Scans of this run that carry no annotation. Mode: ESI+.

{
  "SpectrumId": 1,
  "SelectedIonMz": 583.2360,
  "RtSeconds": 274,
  "mz_values": [143.111, 175.088, 191.171, 207.101, 211.129, 261.086, 267.151, 271.107, 296.092, 337.107, 403.160, 404.168, 451.278, 463.200, 464.144, 523.221, 524.221, 525.239, 550.307, 580.342, 581.323, 583.235],
  "intensity_values": [101, 117, 112, 109, 86, 134, 266, 89, 83, 219, 151, 102, 105, 270, 106, 331, 193, 125, 109, 109, 89, 1000]
}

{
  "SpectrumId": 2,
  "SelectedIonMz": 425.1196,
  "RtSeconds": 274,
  "mz_values": [85.056, 107.090, 113.059, 135.108, 147.036, 163.071, 169.079, 180.977, 181.097, 237.053, 237.157, 248.110, 250.134, 275.094, 293.116, 389.239, 390.089, 391.273, 405.264, 423.227, 423.259, 425.119],
  "intensity_values": [285, 188, 194, 168, 178, 605, 210, 272, 178, 265, 191, 172, 172, 184, 181, 262, 178, 230, 191, 265, 194, 1000]
}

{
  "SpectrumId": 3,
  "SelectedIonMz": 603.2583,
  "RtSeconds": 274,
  "mz_values": [135.037, 143.114, 157.123, 177.132, 187.075, 217.125, 218.120, 227.076, 227.097, 260.074, 261.107, 262.118, 277.181, 315.090, 319.154, 337.083, 364.961, 365.051, 365.132, 366.104, 366.137, 601.340],
  "intensity_values": [73, 91, 95, 72, 91, 80, 69, 88, 73, 73, 492, 138, 121, 78, 70, 81, 160, 84, 1000, 281, 361, 77]
}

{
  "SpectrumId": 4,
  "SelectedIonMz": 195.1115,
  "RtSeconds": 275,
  "mz_values": [93.072, 107.074, 140.068, 149.010, 150.028],
  "intensity_values": [1000, 706, 559, 794, 779]
}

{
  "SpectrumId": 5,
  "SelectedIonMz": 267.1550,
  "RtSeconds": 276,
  "mz_values": [113.105, 121.020, 127.045, 143.106, 153.018, 159.119, 167.087, 174.103, 193.124, 203.111, 207.035, 215.176, 231.168, 232.143, 234.088, 249.148, 251.202, 251.269, 259.033, 267.157],
  "intensity_values": [113, 113, 106, 71, 80, 66, 99, 109, 84, 66, 73, 62, 100, 82, 84, 97, 243, 77, 100, 1000]
}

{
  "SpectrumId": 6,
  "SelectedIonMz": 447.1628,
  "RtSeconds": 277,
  "mz_values": [99.047, 105.006, 131.074, 147.044, 149.007, 149.063, 163.075, 174.140, 183.122, 193.053, 218.127, 234.076, 235.068, 261.113, 295.205, 327.134, 341.104, 373.145, 386.134, 445.147, 445.184, 445.237],
  "intensity_values": [325, 325, 247, 289, 268, 1000, 253, 268, 371, 289, 258, 428, 263, 727, 335, 351, 423, 289, 289, 320, 268, 541]
}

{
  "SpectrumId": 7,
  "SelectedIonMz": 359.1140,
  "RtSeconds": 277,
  "mz_values": [105.003, 105.017, 121.093, 149.032, 149.061, 151.067, 163.071, 164.070, 171.110, 179.149, 180.016, 183.104, 185.057, 191.069, 193.024, 193.047, 263.205, 277.221, 289.170, 339.181, 341.199, 345.135],
  "intensity_values": [121, 174, 182, 137, 220, 121, 1000, 164, 153, 142, 161, 147, 182, 131, 174, 644, 153, 166, 121, 139, 172, 121]
}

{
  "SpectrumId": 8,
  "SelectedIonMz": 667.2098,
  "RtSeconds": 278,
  "mz_values": [95.090, 127.053, 131.070, 155.090, 187.033, 203.117, 226.109, 259.084, 261.104, 263.043, 277.157, 317.177, 317.216, 337.106, 338.126, 353.088, 354.104, 356.259, 361.205, 427.101, 457.156, 665.331],
  "intensity_values": [166, 148, 143, 146, 177, 166, 229, 153, 164, 166, 148, 184, 192, 1000, 151, 777, 306, 169, 164, 179, 148, 151]
}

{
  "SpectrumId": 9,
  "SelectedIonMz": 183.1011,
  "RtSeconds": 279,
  "mz_values": [97.969, 119.091, 137.089, 142.957, 155.088, 161.081, 164.793, 164.984, 165.094, 166.076],
  "intensity_values": [349, 283, 329, 368, 395, 237, 441, 336, 1000, 276]
}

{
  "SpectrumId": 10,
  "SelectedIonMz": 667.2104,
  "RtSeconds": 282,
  "mz_values": [107.089, 193.089, 227.140, 235.121, 287.163, 309.149, 317.073, 335.224, 336.180, 337.103, 337.186, 338.033, 338.109, 353.101, 353.140, 353.200, 354.097, 359.189, 365.120, 429.152, 489.209, 609.255],
  "intensity_values": [48, 98, 88, 40, 41, 42, 50, 71, 40, 1000, 82, 50, 147, 640, 63, 53, 117, 43, 42, 49, 51, 196]
}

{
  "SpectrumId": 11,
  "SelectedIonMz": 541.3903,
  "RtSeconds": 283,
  "mz_values": [117.091, 161.098, 175.130, 191.130, 209.082, 233.160, 235.177, 239.145, 241.042, 251.184, 253.209, 259.084, 291.206, 295.018, 305.150, 312.931, 329.110, 368.241, 399.090, 539.207, 539.275, 541.398],
  "intensity_values": [1000, 153, 541, 146, 187, 507, 134, 175, 139, 136, 148, 191, 419, 134, 146, 136, 227, 151, 151, 318, 287, 306]
}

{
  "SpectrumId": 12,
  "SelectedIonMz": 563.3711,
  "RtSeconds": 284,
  "mz_values": [118.081, 227.075, 227.129, 245.144, 251.132, 268.999, 271.102, 292.161, 317.163, 321.195, 337.121, 338.114, 341.099, 351.218, 365.106, 366.131, 389.234, 431.253, 503.248, 524.274, 543.336, 561.329],
  "intensity_values": [363, 452, 1000, 370, 726, 363, 377, 411, 377, 390, 561, 678, 644, 788, 411, 384, 425, 452, 363, 363, 363, 849]
}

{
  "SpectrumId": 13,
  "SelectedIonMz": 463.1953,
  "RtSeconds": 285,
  "mz_values": [126.100, 168.110, 171.105, 199.102, 206.101, 215.009, 231.052, 237.122, 239.161, 252.182, 263.224, 290.203, 291.125, 347.110, 347.146, 398.112, 409.050, 447.136, 461.144, 461.209, 461.248, 463.193],
  "intensity_values": [42, 43, 44, 48, 41, 56, 41, 44, 44, 47, 44, 44, 42, 124, 55, 55, 43, 41, 55, 53, 99, 1000]
}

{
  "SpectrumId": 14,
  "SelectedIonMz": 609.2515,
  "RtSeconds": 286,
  "mz_values": [158.127, 189.117, 216.107, 261.092, 267.173, 269.138, 283.159, 293.145, 293.179, 323.141, 337.115, 337.965, 346.213, 365.036, 365.134, 365.234, 366.142, 367.207, 489.205, 549.160, 549.214, 609.254],
  "intensity_values": [56, 60, 83, 83, 77, 131, 66, 57, 65, 74, 262, 71, 57, 61, 1000, 94, 206, 67, 101, 60, 200, 528]
}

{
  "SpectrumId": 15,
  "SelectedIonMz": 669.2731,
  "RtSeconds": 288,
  "mz_values": [149.056, 176.121, 185.136, 287.152, 289.267, 326.164, 337.109, 353.059, 353.087, 355.279, 365.147, 385.029, 387.211, 429.183, 489.187, 489.208, 549.218, 609.270, 610.256, 667.227, 667.340, 669.276],
  "intensity_values": [146, 130, 121, 164, 159, 161, 331, 174, 151, 144, 182, 132, 125, 215, 248, 250, 308, 327, 187, 119, 187, 1000]
}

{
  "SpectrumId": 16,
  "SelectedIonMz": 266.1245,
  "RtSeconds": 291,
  "mz_values": [89.028, 96.081, 107.043, 140.002, 145.065, 145.084, 154.003, 173.059, 174.088, 183.032, 191.098, 205.042, 208.998, 219.009, 219.046, 219.076, 227.004, 231.109, 237.056, 247.107, 247.167, 247.194],
  "intensity_values": [383, 344, 325, 474, 344, 338, 994, 442, 351, 526, 318, 649, 455, 364, 1000, 578, 377, 318, 338, 344, 610, 383]
}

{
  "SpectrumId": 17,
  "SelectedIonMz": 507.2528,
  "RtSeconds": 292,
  "mz_values": [153.088, 173.128, 179.106, 209.151, 212.109, 238.982, 261.055, 261.107, 261.174, 262.116, 263.089, 267.059, 269.103, 269.136, 274.227, 278.148, 285.063, 329.175, 333.182, 339.233, 341.142, 505.280],
  "intensity_values": [51, 64, 51, 54, 64, 68, 105, 1000, 49, 63, 48, 60, 61, 102, 52, 57, 51, 47, 47, 62, 47, 71]
}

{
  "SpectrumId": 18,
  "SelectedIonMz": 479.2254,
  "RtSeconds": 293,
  "mz_values": [95.050, 97.058, 191.102, 194.153, 233.080, 234.086, 239.137, 255.146, 269.143, 297.171, 303.133, 315.146, 317.165, 344.234, 363.222, 374.257, 380.265, 413.153, 415.127, 439.085, 443.231, 477.296],
  "intensity_values": [157, 106, 101, 99, 1000, 261, 125, 112, 164, 123, 103, 144, 116, 147, 121, 110, 112, 103, 99, 114, 103, 106]
}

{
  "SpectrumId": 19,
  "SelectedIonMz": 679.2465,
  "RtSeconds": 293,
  "mz_values": [133.082, 163.061, 181.130, 243.096, 267.101, 269.096, 337.103, 338.054, 338.106, 348.160, 365.135, 366.070, 366.139, 366.225, 367.124, 367.207, 377.661, 381.168, 385.194, 467.228, 468.137, 677.392],
  "intensity_values": [21, 20, 33, 24, 23, 26, 459, 33, 97, 21, 1000, 24, 216, 23, 55, 36, 25, 22, 21, 22, 24, 22]
}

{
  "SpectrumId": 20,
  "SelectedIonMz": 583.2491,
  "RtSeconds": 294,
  "mz_values": [152.058, 163.075, 194.085, 219.148, 233.083, 249.118, 261.091, 265.137, 267.151, 293.173, 335.249, 337.101, 338.065, 338.095, 338.128, 339.112, 371.191, 403.177, 463.160, 465.301, 545.034, 580.297],
  "intensity_values": [91, 71, 74, 95, 77, 95, 70, 70, 285, 78, 67, 1000, 93, 241, 102, 102, 118, 89, 75, 91, 107, 93]
}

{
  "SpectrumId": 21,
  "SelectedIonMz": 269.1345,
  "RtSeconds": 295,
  "mz_values": [81.071, 82.965, 98.065, 99.085, 105.009, 117.069, 121.104, 130.999, 140.110, 164.081, 167.111, 170.128, 195.131, 207.178, 211.102, 212.083, 233.187, 235.157, 251.199, 253.218, 267.113],
  "intensity_values": [546, 509, 472, 777, 407, 389, 417, 352, 268, 611, 630, 352, 370, 259, 518, 491, 167, 444, 1000, 342, 380]
}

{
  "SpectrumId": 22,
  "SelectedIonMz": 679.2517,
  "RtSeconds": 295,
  "mz_values": [155.092, 193.091, 199.126, 234.111, 257.158, 265.068, 275.027, 333.173, 335.059, 335.088, 337.104, 338.091, 339.112, 339.161, 364.178, 365.042, 365.132, 366.141, 367.134, 385.188, 433.261, 445.246],
  "intensity_values": [22, 21, 24, 25, 27, 22, 23, 28, 24, 48, 408, 72, 22, 21, 20, 39, 1000, 191, 55, 20, 22, 28]
}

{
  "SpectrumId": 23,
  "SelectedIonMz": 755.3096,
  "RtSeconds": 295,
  "mz_values": [165.076, 169.093, 192.113, 195.112, 223.001, 237.077, 253.155, 313.174, 322.121, 335.056, 344.654, 389.158, 445.233, 515.233, 575.250, 635.274, 636.263, 660.202, 695.210, 695.278, 696.288, 755.306],
  "intensity_values": [50, 105, 46, 139, 38, 38, 45, 68, 42, 40, 44, 40, 43, 95, 53, 81, 95, 39, 60, 226, 121, 1000]
}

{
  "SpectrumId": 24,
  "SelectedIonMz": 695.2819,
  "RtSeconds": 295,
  "mz_values": [119.085, 163.043, 163.076, 167.088, 177.118, 179.087, 181.115, 193.062, 235.140, 253.156, 256.138, 258.948, 263.130, 303.132, 325.175, 351.209, 481.126, 575.210, 576.246, 605.456, 635.257, 636.275],
  "intensity_values": [268, 226, 206, 248, 326, 255, 206, 200, 203, 290, 216, 200, 213, 223, 242, 274, 206, 216, 197, 235, 1000, 377]
}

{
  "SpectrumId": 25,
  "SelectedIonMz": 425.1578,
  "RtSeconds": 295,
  "mz_values": [99.046, 109.061, 127.049, 180.971, 180.994, 199.002, 227.095, 228.179, 237.167, 269.044, 279.221, 289.071, 291.186, 293.195, 309.178, 331.210, 406.243, 407.176, 407.277, 423.207, 423.275, 425.161],
  "intensity_values": [145, 153, 197, 279, 292, 134, 134, 153, 153, 153, 134, 131, 178, 197, 137, 150, 139, 175, 169, 224, 145, 1000]
}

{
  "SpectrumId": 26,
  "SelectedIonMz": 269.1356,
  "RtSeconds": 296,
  "mz_values": [81.061, 99.087, 105.020, 105.034, 106.021, 135.120, 153.091, 169.094, 179.174, 184.121, 215.180, 224.191, 225.183, 235.165, 246.837, 251.187, 252.215, 267.126, 267.158, 269.136],
  "intensity_values": [63, 96, 128, 65, 111, 111, 56, 63, 78, 96, 106, 114, 99, 73, 24, 68, 56, 75, 67, 1000]
}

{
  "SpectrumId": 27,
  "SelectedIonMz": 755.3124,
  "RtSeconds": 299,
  "mz_values": [77.028, 165.063, 181.065, 197.075, 244.141, 247.143, 253.161, 296.221, 314.193, 369.235, 377.193, 395.183, 437.200, 438.191, 453.249, 635.268, 695.160, 695.297, 696.277, 696.313, 753.446, 755.313],
  "intensity_values": [66, 96, 66, 66, 88, 93, 145, 75, 125, 88, 73, 140, 70, 67, 66, 113, 68, 332, 99, 105, 83, 1000]
}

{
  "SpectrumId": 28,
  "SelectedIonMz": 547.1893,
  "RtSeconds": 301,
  "mz_values": [163.064, 163.115, 167.068, 185.132, 189.109, 227.136, 233.077, 261.110, 263.056, 277.183, 307.034, 307.096, 308.062, 308.101, 337.107, 338.107, 339.101, 371.245, 372.239, 387.238, 414.232, 545.317],
  "intensity_values": [47, 47, 63, 78, 53, 50, 167, 93, 52, 62, 47, 607, 56, 97, 1000, 214, 74, 83, 57, 47, 47, 62]
}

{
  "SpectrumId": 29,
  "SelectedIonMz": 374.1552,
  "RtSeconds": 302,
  "mz_values": [110.071, 146.973, 147.045, 149.013, 149.064, 169.119, 173.136, 179.138, 190.050, 191.047, 191.104, 211.105, 221.086, 241.204, 265.052, 273.164, 279.243, 289.181, 290.058, 309.205, 321.191, 357.153],
  "intensity_values": [185, 200, 550, 173, 1000, 212, 181, 204, 188, 188, 192, 192, 215, 208, 231, 173, 208, 138, 219, 138, 161, 138]
}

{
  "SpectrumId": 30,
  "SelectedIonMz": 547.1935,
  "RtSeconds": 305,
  "mz_values": [81.073, 81.909, 99.025, 174.124, 191.150, 192.085, 217.198, 233.074, 261.100, 293.095, 308.157, 323.216, 337.035, 337.102, 338.103, 369.230, 384.676, 403.207, 407.075, 545.322, 545.372, 545.467],
  "intensity_values": [47, 50, 48, 55, 56, 48, 49, 253, 96, 47, 51, 43, 99, 1000, 261, 49, 49, 47, 44, 76, 54, 44]
}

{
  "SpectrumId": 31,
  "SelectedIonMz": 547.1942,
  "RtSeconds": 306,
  "mz_values": [149.063, 164.010, 173.132, 175.108, 191.112, 195.040, 215.118, 233.073, 298.209, 305.172, 335.153, 335.223, 337.101, 338.048, 338.080, 338.110, 339.107, 365.020, 387.106, 393.188, 432.083, 544.345],
  "intensity_values": [61, 47, 41, 48, 45, 45, 41, 156, 54, 41, 50, 47, 1000, 74, 72, 202, 41, 57, 41, 46, 44, 48]
}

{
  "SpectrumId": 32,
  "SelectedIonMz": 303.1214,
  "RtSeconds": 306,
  "mz_values": [111.043, 145.085, 147.117, 160.992, 171.024, 207.134, 210.128, 230.078, 245.126, 251.001, 257.154, 263.107, 285.130, 301.093, 303.123],
  "intensity_values": [196, 173, 119, 137, 119, 48, 229, 155, 137, 167, 199, 122, 164, 134, 1000]
}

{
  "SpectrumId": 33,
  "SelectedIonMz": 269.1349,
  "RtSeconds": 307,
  "mz_values": [87.045, 93.065, 139.110, 155.032, 155.099, 163.098, 163.123, 191.116, 192.796, 193.005, 194.202, 205.155, 211.115, 224.159, 233.155, 241.165, 251.102, 251.156, 267.161, 269.137],
  "intensity_values": [77, 112, 107, 68, 92, 57, 92, 82, 22, 49, 100, 54, 41, 32, 71, 104, 32, 84, 120, 1000]
}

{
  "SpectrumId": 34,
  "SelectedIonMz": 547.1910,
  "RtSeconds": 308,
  "mz_values": [111.047, 189.106, 205.119, 219.126, 233.078, 261.110, 277.064, 281.071, 291.187, 317.129, 336.153, 337.031, 337.101, 338.110, 339.102, 339.135, 357.220, 527.300, 527.331, 529.879, 544.265, 545.336],
  "intensity_values": [46, 57, 40, 44, 263, 129, 46, 39, 43, 67, 44, 43, 1000, 242, 54, 45, 56, 66, 43, 39, 45, 119]
}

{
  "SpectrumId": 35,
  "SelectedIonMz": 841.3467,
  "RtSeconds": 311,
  "mz_values": [109.063, 125.061, 153.075, 167.089, 179.091, 202.129, 235.141, 241.100, 253.166, 277.175, 279.172, 311.131, 421.190, 541.247, 580.352, 661.273, 721.294, 781.274, 781.337, 782.341, 839.468, 841.343],
  "intensity_values": [66, 76, 70, 151, 71, 78, 77, 71, 92, 76, 94, 169, 84, 84, 93, 147, 196, 187, 94, 80, 70, 1000]
}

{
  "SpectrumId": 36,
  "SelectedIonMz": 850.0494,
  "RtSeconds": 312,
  "mz_values": [96.056, 166.972, 202.011, 227.931, 236.159, 245.926, 245.948, 248.916, 299.927, 422.161, 432.228, 437.173, 451.944, 543.935, 675.958, 675.996, 700.233, 719.325, 807.880, 807.991, 809.002, 810.016],
  "intensity_values": [71, 72, 92, 89, 75, 110, 81, 117, 81, 69, 73, 104, 130, 70, 110, 75, 92, 95, 97, 1000, 133, 114]
}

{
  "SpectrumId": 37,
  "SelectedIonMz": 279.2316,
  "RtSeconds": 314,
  "mz_values": [95.085, 105.027, 107.074, 109.108, 114.087, 121.098, 125.095, 147.119, 151.102, 153.091, 153.128, 160.125, 165.127, 173.131, 180.101, 205.095, 221.124, 235.155, 260.208, 261.176, 277.179, 277.228],
  "intensity_values": [588, 629, 660, 650, 732, 382, 650, 1000, 608, 392, 330, 546, 402, 670, 443, 485, 618, 423, 753, 412, 505, 485]
}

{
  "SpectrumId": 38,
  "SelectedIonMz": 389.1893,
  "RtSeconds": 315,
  "mz_values": [105.029, 111.078, 137.051, 149.026, 150.075, 163.055, 163.075, 179.073, 189.115, 190.954, 208.080, 261.163, 290.208, 301.135, 337.135, 341.120, 342.106, 351.227, 359.007, 369.121, 369.215, 389.192],
  "intensity_values": [72, 133, 66, 128, 75, 58, 89, 105, 96, 115, 59, 64, 79, 64, 71, 139, 63, 65, 56, 64, 56, 1000]
}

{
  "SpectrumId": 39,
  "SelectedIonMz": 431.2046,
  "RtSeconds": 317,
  "mz_values": [105.037, 125.097, 149.061, 189.095, 193.118, 221.120, 222.125, 233.084, 239.075, 239.133, 257.141, 265.143, 266.141, 267.086, 343.121, 343.158, 358.243, 415.291, 429.171, 429.251, 429.304, 429.380],
  "intensity_values": [91, 116, 353, 150, 116, 559, 201, 151, 102, 394, 107, 1000, 343, 98, 153, 351, 116, 96, 116, 113, 98, 96]
}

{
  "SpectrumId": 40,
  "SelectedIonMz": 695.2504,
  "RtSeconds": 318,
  "mz_values": [149.051, 189.113, 211.066, 211.100, 227.063, 335.211, 336.213, 337.105, 337.214, 338.108, 355.297, 363.112, 365.136, 380.975, 381.022, 381.128, 382.138, 384.131, 391.256, 395.156, 581.294, 693.304],
  "intensity_values": [32, 37, 31, 28, 49, 53, 36, 249, 34, 44, 31, 32, 31, 30, 55, 1000, 181, 32, 37, 29, 31, 34]
}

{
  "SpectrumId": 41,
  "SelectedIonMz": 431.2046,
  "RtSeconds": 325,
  "mz_values": [105.038, 114.092, 118.084, 149.063, 149.085, 150.063, 155.149, 163.072, 164.079, 165.078, 193.069, 195.181, 211.088, 221.114, 222.118, 266.098, 274.093, 325.255, 355.122, 355.156, 357.163, 385.207],
  "intensity_values": [89, 204, 144, 355, 113, 96, 106, 1000, 261, 129, 100, 91, 85, 227, 121, 96, 91, 108, 178, 161, 100, 102]
}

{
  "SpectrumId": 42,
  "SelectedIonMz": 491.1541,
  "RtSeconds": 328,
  "mz_values": [105.032, 106.035, 149.037, 149.058, 150.072, 160.990, 178.993, 197.005, 215.006, 267.058, 327.052, 334.097, 335.084, 340.149, 345.063, 371.079, 372.092, 389.088, 457.312, 475.099, 476.114, 477.129],
  "intensity_values": [432, 73, 161, 574, 116, 322, 169, 150, 124, 159, 102, 1000, 413, 77, 115, 565, 140, 81, 93, 898, 177, 86]
}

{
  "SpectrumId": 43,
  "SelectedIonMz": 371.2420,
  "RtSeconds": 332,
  "mz_values": [105.037, 111.053, 125.051, 125.101, 127.089, 127.115, 149.057, 171.097, 189.116, 193.065, 201.091, 205.078, 223.166, 228.121, 228.137, 261.072, 268.085, 273.264, 325.249, 369.173, 369.215, 371.237],
  "intensity_values": [72, 58, 56, 111, 64, 104, 355, 63, 113, 53, 55, 66, 54, 59, 69, 64, 57, 55, 57, 73, 93, 1000]
}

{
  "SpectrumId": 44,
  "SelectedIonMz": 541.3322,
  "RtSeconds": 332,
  "mz_values": [149.063, 155.103, 199.123, 227.105, 227.132, 261.174, 267.236, 295.096, 316.222, 341.178, 353.236, 354.231, 358.133, 369.222, 370.236, 399.221, 405.220, 410.056, 522.369, 523.319, 539.283, 541.336],
  "intensity_values": [1000, 400, 289, 375, 464, 289, 285, 451, 294, 379, 357, 340, 340, 400, 370, 728, 281, 319, 311, 541, 298, 732]
}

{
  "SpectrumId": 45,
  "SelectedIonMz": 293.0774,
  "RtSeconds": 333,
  "mz_values": [96.086, 133.100, 149.057, 155.109, 161.093, 167.070, 177.133, 193.130, 197.019, 201.183, 211.096, 214.971, 217.144, 235.183, 239.063, 247.150, 277.188, 277.210, 291.148, 291.192, 291.231, 293.077],
  "intensity_values": [40, 36, 66, 41, 42, 29, 35, 29, 26, 49, 27, 25, 42, 51, 32, 32, 28, 25, 22, 101, 53, 1000]
}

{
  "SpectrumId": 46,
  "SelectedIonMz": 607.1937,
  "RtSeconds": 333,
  "mz_values": [173.142, 177.059, 211.206, 227.126, 241.207, 261.168, 267.138, 277.086, 295.192, 337.101, 338.103, 339.244, 365.119, 366.142, 399.268, 405.029, 425.063, 425.339, 428.316, 433.236, 555.359, 605.366],
  "intensity_values": [88, 67, 67, 112, 70, 69, 70, 76, 79, 1000, 292, 96, 66, 142, 83, 78, 90, 71, 66, 65, 70, 69]
}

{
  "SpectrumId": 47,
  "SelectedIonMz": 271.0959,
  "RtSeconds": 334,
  "mz_values": [105.031, 139.112, 149.058, 150.039, 150.063, 165.092, 183.101, 195.068, 208.067, 211.158, 214.999, 223.141, 225.184, 251.251, 253.178, 255.117, 255.188, 269.127, 269.213],
  "intensity_values": [53, 126, 1000, 110, 122, 149, 142, 112, 87, 170, 106, 117, 96, 161, 135, 110, 87, 85, 92]
}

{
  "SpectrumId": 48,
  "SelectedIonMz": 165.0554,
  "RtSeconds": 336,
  "mz_values": [105.030, 121.032, 162.982, 165.057],
  "intensity_values": [144, 293, 60, 1000]
}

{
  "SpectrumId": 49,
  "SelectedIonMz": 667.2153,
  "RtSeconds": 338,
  "mz_values": [163.073, 215.053, 313.013, 331.137, 337.098, 337.214, 338.111, 338.241, 342.685, 351.257, 353.035, 353.161, 354.096, 355.285, 367.144, 369.137, 372.089, 413.263, 511.150, 664.298, 665.336, 665.419],
  "intensity_values": [205, 221, 201, 191, 1000, 307, 786, 191, 224, 297, 201, 317, 198, 346, 248, 241, 218, 201, 208, 198, 264, 363]
}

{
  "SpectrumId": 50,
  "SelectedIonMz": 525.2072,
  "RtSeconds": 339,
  "mz_values": [95.078, 149.033, 149.062, 157.082, 177.122, 191.073, 193.085, 215.156, 227.163, 231.102, 253.143, 261.108, 305.093, 319.223, 337.087, 369.286, 409.080, 409.143, 490.365, 507.324, 511.387, 525.205],
  "intensity_values": [44, 42, 112, 85, 45, 85, 94, 46, 51, 42, 90, 120, 85, 42, 55, 45, 55, 46, 39, 69, 39, 1000]
}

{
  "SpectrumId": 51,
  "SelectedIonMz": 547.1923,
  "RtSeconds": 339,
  "mz_values": [119.090, 167.066, 208.989, 220.131, 227.088, 233.078, 234.079, 259.195, 333.123, 335.215, 337.104, 338.111, 342.162, 403.248, 405.260, 431.287, 457.192, 531.342, 545.163, 545.269, 545.295, 545.339],
  "intensity_values": [35, 36, 35, 49, 41, 273, 59, 39, 79, 48, 1000, 203, 47, 38, 47, 46, 39, 45, 163, 55, 45, 111]
}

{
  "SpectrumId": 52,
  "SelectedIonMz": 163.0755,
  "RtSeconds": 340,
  "mz_values": [105.037, 163.075],
  "intensity_values": [450, 1000]
}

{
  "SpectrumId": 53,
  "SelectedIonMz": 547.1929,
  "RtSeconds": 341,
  "mz_values": [133.090, 149.048, 171.123, 173.075, 182.052, 232.164, 233.074, 245.049, 245.142, 261.116, 263.136, 266.998, 313.085, 337.102, 338.065, 338.097, 389.245, 407.146, 445.696, 473.282, 545.325, 545.372],
  "intensity_values": [31, 29, 26, 26, 31, 31, 136, 25, 26, 27, 28, 27, 25, 1000, 41, 109, 28, 32, 26, 30, 54, 94]
}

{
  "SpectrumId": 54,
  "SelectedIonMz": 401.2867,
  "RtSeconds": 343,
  "mz_values": [85.101, 88.994, 134.060, 150.060, 154.062, 163.077, 163.109, 177.061, 182.086, 203.107, 205.022, 227.191, 239.134, 271.058, 272.086, 295.060, 314.178, 345.142, 359.186, 399.072, 399.312, 401.286],
  "intensity_values": [22, 22, 21, 31, 20, 79, 21, 20, 22, 20, 19, 24, 19, 33, 19, 22, 21, 87, 24, 58, 45, 1000]
}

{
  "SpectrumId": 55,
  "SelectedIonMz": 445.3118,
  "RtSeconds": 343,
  "mz_values": [91.051, 105.020, 131.123, 149.062, 150.088, 163.068, 166.050, 200.147, 211.080, 233.076, 233.108, 252.120, 259.162, 277.143, 278.154, 286.223, 323.218, 389.264, 428.361, 443.252, 443.283, 445.313],
  "intensity_values": [40, 22, 23, 102, 21, 28, 20, 25, 21, 39, 33, 47, 28, 40, 23, 21, 26, 20, 24, 22, 33, 1000]
}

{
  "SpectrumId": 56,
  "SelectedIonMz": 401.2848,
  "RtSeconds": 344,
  "mz_values": [105.034, 121.065, 149.059, 153.094, 163.048, 163.076, 169.122, 171.103, 207.128, 215.022, 231.171, 241.082, 267.066, 345.140, 345.270, 346.188, 350.213, 372.072, 381.272, 383.256, 399.294, 401.284],
  "intensity_values": [23, 29, 40, 34, 37, 44, 28, 25, 53, 27, 36, 30, 40, 28, 34, 24, 29, 30, 42, 25, 103, 1000]
}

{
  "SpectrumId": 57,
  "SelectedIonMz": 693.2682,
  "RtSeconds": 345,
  "mz_values": [89.065, 115.072, 131.070, 133.103, 177.118, 193.167, 201.046, 209.090, 337.110, 338.110, 351.006, 351.069, 351.117, 352.131, 365.028, 365.135, 366.139, 367.140, 381.131, 381.163, 382.132, 457.139],
  "intensity_values": [32, 31, 36, 29, 43, 29, 29, 34, 30, 30, 28, 46, 560, 73, 33, 1000, 153, 50, 28, 35, 27, 29]
}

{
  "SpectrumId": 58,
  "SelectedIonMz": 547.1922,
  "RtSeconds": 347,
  "mz_values": [133.083, 143.109, 149.052, 151.078, 169.077, 171.075, 189.131, 233.078, 234.088, 277.189, 293.178, 303.102, 319.233, 337.103, 337.169, 338.112, 339.122, 495.230, 527.391, 544.310, 545.167, 545.350],
  "intensity_values": [26, 37, 28, 41, 28, 23, 25, 179, 36, 33, 25, 29, 27, 1000, 36, 251, 32, 24, 25, 24, 40, 43]
}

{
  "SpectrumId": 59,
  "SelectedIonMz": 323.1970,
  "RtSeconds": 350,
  "mz_values": [105.029, 108.992, 136.995, 155.014, 163.043, 165.088, 179.011, 188.070, 193.060, 211.033, 211.072, 212.072, 215.022, 249.129, 250.141, 267.099, 267.133, 268.129, 304.222, 313.074, 321.227, 323.193],
  "intensity_values": [135, 43, 876, 263, 54, 48, 60, 53, 341, 49, 510, 105, 79, 82, 79, 177, 631, 117, 48, 45, 73, 1000]
}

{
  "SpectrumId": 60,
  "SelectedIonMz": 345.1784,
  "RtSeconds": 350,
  "mz_values": [94.079, 105.030, 106.038, 162.982, 163.004, 163.033, 163.073, 164.078, 165.081, 170.162, 200.160, 215.030, 234.070, 235.143, 239.173, 247.157, 255.237, 282.247, 289.107, 325.090, 332.109, 345.176],
  "intensity_values": [27, 165, 25, 23, 28, 109, 1000, 125, 35, 24, 33, 25, 32, 38, 27, 40, 31, 28, 119, 24, 29, 681]
}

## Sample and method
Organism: Homo sapiens
Mass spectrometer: maXis
Material: skin swab
Method: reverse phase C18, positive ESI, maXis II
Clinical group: deceased
Treatment: decomposition of donor body outdoors
Extract: 80% methanol
Title: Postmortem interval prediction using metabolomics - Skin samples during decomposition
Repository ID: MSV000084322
